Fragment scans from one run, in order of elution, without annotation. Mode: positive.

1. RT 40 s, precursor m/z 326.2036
60-100% at m/z 213.1209.
25-60% at m/z 70.0622.
5-25% at m/z 116.0679	86.0951	132.0738	195.1037	187.0945	284.0945	141.1069	181.9945.

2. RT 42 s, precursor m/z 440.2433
60-100% at m/z 244.1278.
5-25% at m/z 86.0910	245.1320	147.0766	230.1167	203.0977	283.0642	215.1359	213.1051	70.0612.

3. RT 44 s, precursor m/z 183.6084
60-100% at m/z 110.0720.
5-25% at m/z 83.0568	156.9599	69.0671	82.0475	136.0746	113.9646	142.9834	93.9516	94.0504.

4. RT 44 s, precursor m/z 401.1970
60-100% at m/z 302.1323.
25-60% at m/z 205.0764.
5-25% at m/z 70.0665	155.0779	127.0947	169.1285	198.0709	187.0648	226.0315	225.0072.

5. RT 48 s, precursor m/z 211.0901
60-100% at m/z 168.0680	196.0594.
25-60% at m/z 183.0876.
5-25% at m/z 197.0764	169.0709	142.0551	170.0680	184.0901	120.9479	177.0583.

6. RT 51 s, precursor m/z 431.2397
60-100% at m/z 217.1176.
25-60% at m/z 187.1454.
5-25% at m/z 130.0450	218.1190	304.0846	215.1360	146.0561	214.0809	235.1001	154.0904.

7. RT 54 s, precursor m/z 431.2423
60-100% at m/z 217.1149.
5-25% at m/z 187.1416	188.0704	300.1614	70.0611	152.1106	142.1215	130.0462	157.1036	86.0914.

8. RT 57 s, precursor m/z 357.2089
60-100% at m/z 244.1283.
5-25% at m/z 147.0744	130.0578	227.1059	185.1726	245.1244	85.0243	120.0801	243.0829	70.0611.

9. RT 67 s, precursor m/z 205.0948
60-100% at m/z 146.0581.
25-60% at m/z 118.0655	130.0653	115.0555	143.0730	144.0779	117.0577.
5-25% at m/z 91.0512	142.0664	159.0754.

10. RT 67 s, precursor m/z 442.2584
60-100% at m/z 230.1120.
25-60% at m/z 244.1258.
5-25% at m/z 213.0863	185.1608	227.1062	233.0710	147.0748	201.1148	70.0666	232.1190.

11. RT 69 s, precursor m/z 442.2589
60-100% at m/z 230.1116.
5-25% at m/z 213.0840	185.1616	244.1296	86.0619	116.0701	397.0643	215.1381	181.0413	198.0906.

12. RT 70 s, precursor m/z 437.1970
60-100% at m/z 203.0999.
5-25% at m/z 207.1129	306.1220	291.1318	70.0612	119.0487	267.1673	275.1945	372.0679	136.0699.

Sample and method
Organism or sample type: Pseudomonas aeruginosa
Mass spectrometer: microTOF LC
Extract: ethyl acetate/methanol
Strain: PA14
Genotype: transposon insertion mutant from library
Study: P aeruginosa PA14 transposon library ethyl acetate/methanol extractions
